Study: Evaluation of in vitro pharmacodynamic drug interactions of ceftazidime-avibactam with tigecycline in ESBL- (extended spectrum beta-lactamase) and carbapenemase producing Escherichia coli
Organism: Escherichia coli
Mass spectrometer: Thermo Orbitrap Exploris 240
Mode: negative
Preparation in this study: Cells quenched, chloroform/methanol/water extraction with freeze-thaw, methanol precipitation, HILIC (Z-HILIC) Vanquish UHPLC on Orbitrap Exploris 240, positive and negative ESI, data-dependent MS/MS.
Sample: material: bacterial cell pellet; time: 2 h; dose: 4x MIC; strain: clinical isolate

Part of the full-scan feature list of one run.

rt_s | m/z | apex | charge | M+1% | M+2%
45 | 397.333 | 3.8e5 | - | - | -
45 | 716.430 | 3.6e5 | - | - | -
45 | 397.369 | 3.4e5 | - | - | -
45 | 259.228 | 3.4e5 | - | - | -
45 | 489.326 | 3.3e5 | - | - | -
45 | 315.254 | 3.1e5 | - | - | -
45 | 389.255 | 2.8e5 | - | - | -
45 | 319.231 | 2.3e6 | 1 | 20 | -
45 | 223.028 | 2.0e6 | - | - | -
45 | 295.264 | 2.0e6 | 1 | 14 | -
45 | 381.233 | 1.6e6 | - | - | -
45 | 377.237 | 1.3e6 | - | - | -
45 | 353.201 | 1.1e6 | - | - | -
45 | 353.307 | 1.0e6 | 1 | 31 | -
45 | 426.217 | 9.4e5 | - | - | -
45 | 134.895 | 8.6e5 | - | - | -
45 | 240.059 | 6.0e5 | - | - | -
45 | 345.229 | 5.8e5 | - | - | -
45 | 70.817 | 5.1e5 | - | - | -
45 | 419.284 | 4.5e5 | - | - | -
45 | 563.504 | 4.4e5 | - | - | -
45 | 365.237 | 3.8e5 | - | - | -
45 | 224.028 | 3.8e5 | - | - | -
45 | 375.241 | 3.6e5 | - | - | -
45 | 686.420 | 3.5e5 | - | - | -
45 | 403.271 | 3.3e5 | - | - | -
45 | 439.380 | 3.3e5 | - | - | -
45 | 469.284 | 3.1e5 | - | - | -
45 | 411.349 | 2.8e5 | - | - | -
45 | 371.281 | 2.8e5 | - | - | -
45 | 343.213 | 2.6e5 | - | - | -
45 | 425.364 | 2.6e5 | - | - | -
46 | 630.485 | 1.9e6 | 1 | 40 | -
46 | 351.221 | 1.5e6 | - | - | -
46 | 539.505 | 1.3e6 | 1 | 32 | -
46 | 249.150 | 1.2e6 | 1 | 25 | -
46 | 120.901 | 1.0e6 | - | - | -
46 | 565.520 | 8.7e5 | 1 | 51 | -
46 | 461.294 | 7.2e5 | - | - | -
46 | 191.108 | 6.8e5 | - | - | -
46 | 535.473 | 5.7e5 | - | - | -
46 | 199.134 | 5.3e5 | - | - | -
46 | 317.197 | 4.1e5 | - | - | -
46 | 301.238 | 3.7e5 | - | - | -
46 | 405.213 | 3.6e5 | - | - | -
46 | 373.260 | 3.5e5 | - | - | -
46 | 291.218 | 3.4e5 | - | - | -
46 | 331.213 | 3.3e5 | - | - | -
46 | 687.423 | 3.2e5 | - | - | -
46 | 413.328 | 3.1e5 | - | - | -
46 | 511.473 | 9.3e5 | - | - | -
46 | 63.809 | 6.7e5 | - | - | -
46 | 349.206 | 6.4e5 | - | - | -
46 | 195.078 | 6.1e5 | - | - | -
46 | 341.306 | 6.0e5 | - | - | -
46 | 369.301 | 4.1e5 | - | - | -
46 | 525.489 | 4.1e5 | - | - | -
46 | 523.473 | 3.9e5 | - | - | -
46 | 63.305 | 3.7e5 | - | - | -
46 | 459.279 | 3.4e5 | - | - | -
46 | 337.185 | 3.2e5 | - | - | -
46 | 63.808 | 3.1e5 | - | - | -
46 | 391.198 | 2.5e5 | - | - | -
46 | 441.253 | 2.5e5 | - | - | -
46 | 303.234 | 2.5e5 | - | - | -
47 | 277.217 | 2.1e6 | 1 | 26 | -
47 | 537.489 | 1.6e6 | 1 | 43 | -
47 | 509.457 | 1.1e6 | 1 | 27 | -
47 | 355.322 | 8.5e5 | - | - | -
47 | 628.469 | 7.6e5 | - | - | -
47 | 512.477 | 5.6e5 | - | - | -
47 | 137.024 | 5.5e5 | - | - | -
47 | 301.166 | 5.2e5 | - | - | -
47 | 375.203 | 4.9e5 | - | - | -
47 | 275.223 | 4.3e5 | - | - | -
47 | 323.169 | 4.3e5 | - | - | -
47 | 197.118 | 4.0e5 | - | - | -
47 | 345.192 | 3.8e5 | - | - | -
47 | 507.442 | 3.8e5 | - | - | -
47 | 435.225 | 3.3e5 | - | - | -
47 | 301.202 | 3.1e5 | - | - | -
47 | 315.145 | 3.1e5 | - | - | -
47 | 333.229 | 2.6e5 | - | - | -
47 | 315.218 | 2.1e5 | - | - | -
47 | 183.011 | 1.9e5 | - | - | -
48 | 291.200 | 1.8e6 | 1 | 12 | -
48 | 283.155 | 5.9e5 | - | - | -
48 | 325.275 | 5.5e5 | - | - | -
48 | 277.184 | 5.1e5 | - | - | -
48 | 303.181 | 4.1e5 | - | - | -
48 | 373.187 | 3.1e5 | - | - | -
48 | 357.192 | 2.9e5 | - | - | -
48 | 355.286 | 2.8e5 | - | - | -
48 | 333.208 | 2.5e5 | - | - | -
48 | 295.228 | 9.0e5 | - | - | -
48 | 760.521 | 6.0e5 | - | - | -
48 | 225.113 | 5.6e5 | - | - | -
48 | 313.275 | 4.5e5 | - | - | -
48 | 255.246 | 4.3e5 | - | - | -
48 | 762.537 | 4.3e5 | - | - | -
